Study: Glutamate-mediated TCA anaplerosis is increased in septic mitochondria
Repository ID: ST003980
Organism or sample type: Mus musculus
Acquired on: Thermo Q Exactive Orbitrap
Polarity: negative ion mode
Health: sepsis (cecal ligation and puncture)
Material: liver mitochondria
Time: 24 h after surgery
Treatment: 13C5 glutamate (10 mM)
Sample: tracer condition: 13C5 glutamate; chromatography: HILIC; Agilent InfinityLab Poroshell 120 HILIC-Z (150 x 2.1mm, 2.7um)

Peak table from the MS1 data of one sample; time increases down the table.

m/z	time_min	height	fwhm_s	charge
255.061	7.57	1.0e6	18	1
233.079	7.58	8.5e5	19	1
215.068	7.60	6.4e5	18	-
119.035	7.61	3.9e5	11	-
134.048	7.63	5.2e6	4	-
133.052	7.63	1.7e6	25	-
445.055	7.70	2.5e5	13	-
371.268	7.71	2.7e5	11	1
299.007	7.76	6.3e5	44	-
359.195	7.77	2.4e5	9	-
202.030	7.77	2.1e5	94	-
305.024	7.79	8.8e5	86	-
212.076	7.80	3.1e6	54	-
201.026	7.80	3.0e6	107	-
218.007	7.80	3.1e5	94	-
195.052	7.83	7.8e5	45	-
171.028	7.83	3.8e5	96	-
179.057	7.83	3.3e5	42	-
203.024	7.84	4.4e5	93	-
288.158	7.86	4.4e5	12	-
202.027	7.86	4.0e5	98	-
387.190	7.86	2.1e5	17	-
235.116	7.87	2.3e5	10	-
317.113	7.90	3.1e6	11	1
399.117	7.90	5.1e5	11	-
361.139	7.90	2.8e5	9	1
236.107	7.90	2.6e5	11	-
414.237	7.91	3.8e5	7	1
187.042	7.91	2.7e5	112	-
502.208	7.92	6.3e5	17	-
119.035	7.94	4.9e5	40	-
113.025	7.94	2.6e5	127	-
364.200	7.95	2.6e5	17	-
222.092	7.95	2.2e5	9	-
303.097	7.96	3.4e6	11	1
357.143	7.96	3.1e5	9	-
347.124	7.96	3.0e5	9	-
385.101	7.97	5.2e5	11	1
317.127	7.99	5.0e5	9	-
415.112	7.99	3.1e5	10	1
